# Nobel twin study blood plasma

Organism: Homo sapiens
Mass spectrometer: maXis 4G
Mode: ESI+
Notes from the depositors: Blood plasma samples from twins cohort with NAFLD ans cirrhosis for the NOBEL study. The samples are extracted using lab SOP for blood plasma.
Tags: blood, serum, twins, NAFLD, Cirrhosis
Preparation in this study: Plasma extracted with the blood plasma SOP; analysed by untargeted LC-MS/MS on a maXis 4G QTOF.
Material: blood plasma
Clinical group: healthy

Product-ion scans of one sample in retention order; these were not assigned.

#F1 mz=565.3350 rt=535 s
strong (>30%): 565.332
medium (5-30%): 184.074 355.229 104.109 522.283 562.370 80.947 453.304 562.399 90.055 293.216 316.178 563.373 258.101 444.208 539.346
weak (<5%): 331.138 255.119 307.070 358.249 427.357 476.250 544.066 545.321 147.085 265.135 373.158 451.750

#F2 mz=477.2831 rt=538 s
strong (>30%): 477.282
medium (5-30%): 184.074 474.376 95.087
weak (<5%): 463.335 475.363 119.084 425.314 179.182 450.773 198.129 91.053 97.068 215.105 86.100 184.977 259.206 279.057 314.256 368.774 134.103 135.104 272.090 399.315 413.333 85.031 253.113 137.134

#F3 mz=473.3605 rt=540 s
strong (>30%): 473.357
medium (5-30%): 471.341 471.298 95.088 133.101 233.155 453.337 223.167 197.129 455.343 243.168 427.303 313.273 123.122 163.146 437.327 86.061 227.182 105.069 173.132 224.150 109.108 365.273 419.333 470.291 119.089 221.083 355.254

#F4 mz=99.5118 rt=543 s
strong (>30%): 97.008 88.004
medium (5-30%): 78.998 98.007 89.001 87.004 96.009
weak (<5%): 84.996 79.995 93.002

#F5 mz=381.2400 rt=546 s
strong (>30%): 381.242
medium (5-30%): 184.070 129.048 379.188 365.309 343.214 379.244 290.852 321.234 173.059 281.143 377.268
weak (<5%): 185.133 236.238 319.180 335.289 180.107 210.059 265.276 337.209 173.130 215.043 138.902 255.068 273.148 286.825 323.243 365.202

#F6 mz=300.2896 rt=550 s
strong (>30%): 263.236 282.282 283.265 81.066 155.145 230.125 152.151 171.012 241.226 95.080 117.067 184.078 152.976 273.994 113.059 290.155 143.998 253.165 151.073 245.222 217.070 231.074 200.881 281.240 151.151 121.061 255.110 284.262

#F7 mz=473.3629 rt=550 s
strong (>30%): 455.358 409.349 229.196 473.366 175.146
medium (5-30%): 410.343 321.259 184.071 145.101 162.133 439.321 187.147 453.335 185.132 123.118 330.163 219.175 269.143 247.203 179.143 279.158 429.344 279.238 188.155 241.197 427.368 311.268 226.165

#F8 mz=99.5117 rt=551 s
strong (>30%): 88.004 97.008 96.009
medium (5-30%): 94.028 89.001 79.017
weak (<5%): 98.002

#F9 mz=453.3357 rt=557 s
strong (>30%): 435.330 189.164 85.029 184.073 311.236 161.133 217.160 407.330 83.086 409.342 131.084 171.115 175.144 135.118 199.145 417.822 145.098 397.166 432.290 415.320 177.157 373.181 81.074 433.795 354.180 405.383 107.966 119.081

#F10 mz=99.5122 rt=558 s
strong (>30%): 97.009 88.004
medium (5-30%): 98.005 78.018 89.000 84.001 87.003 88.025

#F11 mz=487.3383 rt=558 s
strong (>30%): 487.341
medium (5-30%): 467.382 485.328 431.352 277.219 97.099 136.119 147.118 123.119 471.344 184.074 450.367 449.357 215.142 279.231 293.207 311.228 209.114 414.336 81.070 124.999 201.164 443.343 453.344 464.747 224.006 319.259 219.220

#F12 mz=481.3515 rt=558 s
strong (>30%): 481.351 479.373
medium (5-30%): 339.251 184.076 467.371 478.339 447.347 413.342 431.358 345.283 445.325 277.212 439.324 449.370 221.007 349.307 339.223 97.099 265.224 342.311 411.320 479.291 186.992 189.107 473.282 125.093 375.436 108.090

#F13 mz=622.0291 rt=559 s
strong (>30%): 622.028 619.440
medium (5-30%): 620.444 184.077 393.973 212.916
weak (<5%): 540.013 540.994 245.939 309.945 269.965 192.035 288.932 477.985 283.842 311.945 247.929 389.174 185.076 376.676 558.015 243.937 173.891 179.069 215.129 229.914 255.235 329.958

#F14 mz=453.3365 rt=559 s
strong (>30%): 184.071 199.146 173.137 85.028 109.102 135.118 81.069 334.708 421.376 385.193 161.129 123.087 409.347 165.088 144.092 175.133 251.056 151.112 148.123 193.100 240.037 195.115 235.169 217.167 404.361 411.330 436.325 249.254

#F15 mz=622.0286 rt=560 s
strong (>30%): 622.028 619.436
medium (5-30%): 620.439 540.009
weak (<5%): 225.929 184.075 285.953 246.921 250.915 413.975 287.945 269.932 373.967 477.989 478.985 351.974 259.198 459.304 506.353 179.115 528.963 387.205 567.237 295.224 397.149 444.765 508.478 185.076

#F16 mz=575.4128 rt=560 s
strong (>30%): 575.412
weak (<5%): 184.069 451.230 331.210 387.916 382.241 123.043 202.916 319.189 137.060 418.200 311.173 372.229 537.364 223.066 282.968 139.012 513.299 537.157 230.947 335.195 396.339 565.236 205.108 223.169 477.221 380.147 459.332

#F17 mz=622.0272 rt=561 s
strong (>30%): 622.029
medium (5-30%): 619.436 540.003 289.943 247.936 245.936
weak (<5%): 373.966 248.916 330.932 331.953 557.983 381.246 429.979 531.296 125.989 184.080 213.164 455.749 620.452 212.911 246.929 352.939 311.940 205.966 323.173 439.267 558.031 620.417

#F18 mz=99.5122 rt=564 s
strong (>30%): 97.009 88.004
medium (5-30%): 84.945 98.003 89.000 83.087
weak (<5%): 78.996

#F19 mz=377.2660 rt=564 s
strong (>30%): 377.266
medium (5-30%): 89.058 141.069 174.133 195.120 97.100 119.085 133.084 135.116 267.206 184.074 375.323 129.065 133.096 79.054 200.150 206.113 204.092 150.138 177.092 143.086 197.132 341.240 112.989 152.999 194.093 236.240 326.777

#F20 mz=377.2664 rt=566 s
strong (>30%): 377.266
medium (5-30%): 184.072 195.124 341.263 359.187 215.151 141.069 119.083 183.138 131.086 211.143 375.207 107.091 82.073 171.115 315.256 121.104 134.085 156.090 197.090 357.280 245.199 337.193 145.103 238.168 133.089 340.128 321.134

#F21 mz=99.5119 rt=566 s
strong (>30%): 97.009 88.003 98.007
medium (5-30%): 94.028 96.010 87.004 89.002 78.998 97.082

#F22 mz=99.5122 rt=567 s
strong (>30%): 97.010 88.003
medium (5-30%): 98.006 93.000

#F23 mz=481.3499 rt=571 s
strong (>30%): 481.351
medium (5-30%): 339.252 479.338
weak (<5%): 340.254 277.220 465.354 429.346 447.347 321.238 467.376 478.316 147.120 479.383 479.286 183.097 425.746 447.379 184.071 335.186 443.312 321.906 362.115 423.344 123.041 466.361 201.006 281.235 275.205

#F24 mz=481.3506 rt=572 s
strong (>30%): 481.352
medium (5-30%): 479.336 339.250
weak (<5%): 467.358 184.072 299.259 281.249 405.337 337.235 159.115 95.083 340.249 277.215 479.219 139.076 423.350 445.325 189.167 429.332 259.243 447.345 169.099 123.078 121.087 255.138 411.326 203.147 335.255

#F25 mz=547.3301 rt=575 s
strong (>30%): 375.172 487.298 263.045 319.107 431.234
medium (5-30%): 488.301 376.174 509.274 432.240 264.051 320.111 104.107
weak (<5%): 510.278 184.072 335.186 489.310 197.082 545.370 183.079 327.065 377.186 393.195 378.192 86.098 265.046 299.262 318.185 441.765

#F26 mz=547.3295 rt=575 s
strong (>30%): 487.297 375.172 263.046 319.109 488.299 431.234
medium (5-30%): 376.176 184.072 432.235 509.280 104.106 320.112 264.049 183.080 489.304
weak (<5%): 377.174 393.187 449.239 165.071 505.307 488.240 510.287 490.293 331.217 453.215 545.372 265.049 147.116

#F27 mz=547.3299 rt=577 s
strong (>30%): 375.172 487.296 263.045 431.235 319.108
medium (5-30%): 488.301 376.174 184.072 432.237 509.281 320.110 104.108 264.049 489.304
weak (<5%): 377.175 510.281 165.069 393.179 86.098 166.061 506.312 375.054 433.250 245.038 349.368 281.056 490.314 337.119

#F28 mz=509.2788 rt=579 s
strong (>30%): 509.280
medium (5-30%): 507.362 453.221 184.071
weak (<5%): 95.086 236.128 257.224 397.149 311.300 461.154 197.130 464.263 303.230 339.248 413.154 359.152 121.096 204.011 336.226 466.463 475.379 184.170 434.378 195.143 155.109 210.153 262.128 335.402

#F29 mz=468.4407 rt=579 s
strong (>30%): 468.443 311.295 403.360 368.350
medium (5-30%): 431.355 404.361 415.355 369.359 191.181 95.083 102.092 184.075 391.371 123.116 291.237 121.102 328.319 305.257 405.372 137.130 173.130 119.084 413.341 449.356 105.073 432.369 161.131 312.295

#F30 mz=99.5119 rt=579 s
strong (>30%): 88.004 97.009
medium (5-30%): 89.002 78.998 87.000 77.998 98.010 87.054

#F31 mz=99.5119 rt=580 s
strong (>30%): 97.009 88.004
medium (5-30%): 79.995 78.999 96.010 89.003 84.947

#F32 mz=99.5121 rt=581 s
strong (>30%): 97.009 88.004 78.997
medium (5-30%): 97.027 79.997 83.996 92.979 98.002

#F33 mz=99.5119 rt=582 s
strong (>30%): 97.010 88.004 98.006
medium (5-30%): 92.950 82.998 87.949 84.995

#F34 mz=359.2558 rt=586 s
strong (>30%): 359.258
medium (5-30%): 79.054 357.283 95.085
weak (<5%): 187.145 149.008 201.131 113.057 155.104 179.843 162.943 287.239 329.218 163.152 131.091 136.991 334.150 222.144 211.096 238.057 304.148 322.320 247.064 119.014 214.980 235.049 220.031 294.098

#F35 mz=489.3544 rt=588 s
strong (>30%): 489.357
medium (5-30%): 431.238 375.173 487.341 319.108 263.045 432.237 487.296 376.176
weak (<5%): 433.240 322.343 455.360 471.339 187.152 393.185 184.078 449.236 269.115 357.283 173.133 320.110 468.462 327.227 148.047 445.372 473.369 475.373 329.252

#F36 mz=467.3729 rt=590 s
strong (>30%): 403.352 431.354 415.357 429.330 433.361 449.359 81.068 279.232 184.073
medium (5-30%): 145.101 447.350 389.339 401.345 83.085 159.115 413.349 383.334 392.353 416.360 273.263 183.117 464.343 261.268 319.233 161.133 173.115 351.230 465.308

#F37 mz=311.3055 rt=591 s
strong (>30%): 311.308
medium (5-30%): 186.222 229.227 100.110
weak (<5%): 302.734 309.249 112.894 185.075 262.072 288.688 230.230 83.086 257.250 157.074 223.095 183.117 200.033 179.069 284.992 132.867 167.086 212.069 290.119 174.084 184.073 214.082 254.035 295.218

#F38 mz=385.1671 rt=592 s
strong (>30%): 189.007 385.167 140.983 277.072 275.054 211.025 142.999 217.019 153.991 383.256 383.176 197.009 237.043 165.020 157.013 203.039 174.998 229.031 251.053 168.980 383.336 181.017 152.995 215.015 229.049 167.005
medium (5-30%): 303.081 124.968

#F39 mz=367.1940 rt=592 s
strong (>30%): 367.195
medium (5-30%): 329.248 264.270 286.226 119.088 222.084 286.103 365.164 82.027 122.105 91.056 259.241 115.978 143.077 82.074 123.010 199.051 319.220 123.114 277.134 191.036 131.074 171.015
weak (<5%): 124.083 175.136 252.028 199.144 203.032

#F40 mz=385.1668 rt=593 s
strong (>30%): 189.006 385.166 217.025 140.982 167.007 201.010
medium (5-30%): 205.049 143.011 223.027 157.014 154.964 275.056 253.143 173.137 209.012 383.175 177.028 170.993 191.038 213.018 153.991 181.058 122.972 152.983 168.979 219.063 131.003 187.146

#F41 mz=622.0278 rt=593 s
strong (>30%): 184.073 622.030
weak (<5%): 367.200 124.999 558.011 477.985 540.008 393.968 225.931 247.934 185.077 368.209 254.923 289.949 329.963 269.934 166.062 353.956 267.935 184.007 246.920 274.914 475.997 266.930 250.913 331.948 143.106 290.924

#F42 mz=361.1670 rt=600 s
strong (>30%): 361.167 185.010 241.041 209.013 359.159 167.000 154.965 211.027 157.016 229.037 142.997
medium (5-30%): 156.981 180.977 189.007 169.023 267.050 131.004 205.023 170.016 266.064 194.992 144.993 167.038 199.000 140.982 236.030 251.054 176.994

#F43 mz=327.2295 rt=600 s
strong (>30%): 327.234
medium (5-30%): 325.277 325.172 192.871 95.013 310.136 291.233 180.811 141.987 193.082 165.066 253.142 163.164 157.099 243.106 295.925 118.964 139.987 202.088 245.878 287.903 185.096 256.891 144.160 297.031 297.161 302.049 263.131

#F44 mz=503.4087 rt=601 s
strong (>30%): 95.085 503.405 501.359 121.100
medium (5-30%): 501.395 501.279 359.258 487.304 107.087 431.230 359.283 335.218 331.268 486.423 207.215 122.113 295.156 135.119 303.232 401.356 202.078 134.105 167.102 500.974 310.184 339.260 349.279 485.388

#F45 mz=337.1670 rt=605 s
strong (>30%): 337.168
medium (5-30%): 225.042 189.006 185.010 170.996 203.023 157.016 142.999 335.153 169.014 174.989 153.021 167.038 199.000 239.059 213.019 186.992 227.035 179.037 215.021 229.039 181.020 131.001 199.028 167.002 184.984 140.983 211.028

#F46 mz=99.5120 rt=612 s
strong (>30%): 97.010 88.003
medium (5-30%): 98.004 89.004 79.997 78.997 96.988 97.953 87.005

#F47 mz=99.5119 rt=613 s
strong (>30%): 97.009 88.004 98.006
medium (5-30%): 78.998 89.004 88.037 79.018

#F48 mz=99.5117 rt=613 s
strong (>30%): 97.009 88.004 98.007
medium (5-30%): 89.001 83.992 97.090 90.002 78.997
weak (<5%): 86.940 93.001 88.026 88.042

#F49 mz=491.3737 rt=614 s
strong (>30%): 489.358 491.375 473.356 457.372
medium (5-30%): 439.363 403.350 489.290 455.356 474.365 404.365 475.375 133.098 129.071 173.132 191.143 488.347 374.287 131.088 405.357 197.098 143.819 95.084 418.804 437.346 97.100 430.327 292.231 189.094

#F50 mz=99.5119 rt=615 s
strong (>30%): 97.010 88.003
medium (5-30%): 78.999 98.005
weak (<5%): 84.003 93.007 88.996 97.085

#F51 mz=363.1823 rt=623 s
strong (>30%): 363.186 140.983
medium (5-30%): 267.094 265.074 217.037 229.033 170.996 177.024 154.969 174.986 213.027 211.027 281.072 82.076 168.990 160.131 143.976 189.014 255.097 213.004 199.022 135.113 212.043 311.155 123.039 132.993 179.040 195.115
